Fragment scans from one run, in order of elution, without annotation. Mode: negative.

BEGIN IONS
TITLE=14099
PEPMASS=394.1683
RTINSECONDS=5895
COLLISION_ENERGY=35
136.0564 23
181.9117 71
203.9046 9
226.1175 100
350.0722 97
350.7842 12
353.0173 12
361.2966 13
376.3739 61
379.0235 8
END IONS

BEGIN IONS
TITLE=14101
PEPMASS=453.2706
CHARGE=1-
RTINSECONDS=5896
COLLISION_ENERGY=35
407.3642 100
435.0096 4
END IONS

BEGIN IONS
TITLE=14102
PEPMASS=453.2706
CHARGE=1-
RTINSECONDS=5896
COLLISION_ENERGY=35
407.4008 15
408.4436 100
436.0092 5
END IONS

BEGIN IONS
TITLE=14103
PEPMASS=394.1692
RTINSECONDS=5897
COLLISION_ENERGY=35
136.0688 23
181.9438 38
185.1014 14
213.0898 12
225.9761 100
310.8842 15
350.1422 90
352.1685 11
365.2888 12
368.1326 9
END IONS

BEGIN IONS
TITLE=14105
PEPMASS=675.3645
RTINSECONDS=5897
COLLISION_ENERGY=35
283.1573 27
359.3343 24
380.4356 31
420.6616 23
437.3592 89
463.3271 45
479.4484 59
589.5015 25
631.5804 100
657.4368 24
END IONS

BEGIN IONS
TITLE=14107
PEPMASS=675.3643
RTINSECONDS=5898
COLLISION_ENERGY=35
337.0215 16
394.3088 17
419.8092 14
437.3006 100
463.3425 29
597.2703 15
611.2059 13
613.5475 18
631.3433 65
657.4854 16
END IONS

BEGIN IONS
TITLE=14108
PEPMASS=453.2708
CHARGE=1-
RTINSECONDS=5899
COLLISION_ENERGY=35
408.3288 100
436.2186 7
END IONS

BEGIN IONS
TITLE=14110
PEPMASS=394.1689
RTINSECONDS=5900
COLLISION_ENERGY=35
136.0391 19
147.9523 10
182.1027 34
225.8854 100
321.9814 8
326.6536 11
338.2120 18
349.6786 39
350.3992 10
358.2160 21
END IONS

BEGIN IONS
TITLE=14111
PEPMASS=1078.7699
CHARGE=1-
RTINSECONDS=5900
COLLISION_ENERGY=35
733.9695 2
748.5422 20
749.5179 14
750.4210 100
816.4414 5
944.2872 2
955.8064 5
END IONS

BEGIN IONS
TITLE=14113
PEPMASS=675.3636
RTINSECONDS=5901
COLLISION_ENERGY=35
351.2985 16
378.8173 11
437.3872 75
463.2968 17
479.3470 31
589.2983 12
621.6642 13
629.2480 40
631.4902 100
657.5065 42
END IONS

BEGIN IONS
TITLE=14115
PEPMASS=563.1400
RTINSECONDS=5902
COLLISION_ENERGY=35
231.1841 3
269.0551 100
311.2524 7
366.3155 4
431.1868 26
443.3201 6
519.3207 3
527.5793 3
544.9490 3
546.9651 3
END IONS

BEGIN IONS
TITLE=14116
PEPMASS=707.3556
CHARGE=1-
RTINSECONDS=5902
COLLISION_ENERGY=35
377.1721 100
493.5792 75
503.5240 61
517.1519 44
525.3016 42
619.6705 59
645.3439 60
647.5882 53
670.9750 39
689.1908 39
END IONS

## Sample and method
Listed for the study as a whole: Petroselinum crispum, blank sample
MS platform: LTQ-FT (Thermo Fisher Scientific)
Sample: tissue: root; organism: Petroselinum crispum; cultivar: Paramount; treatment: cultivation shelf grown
Data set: LC-MS analysis of parsley
Repository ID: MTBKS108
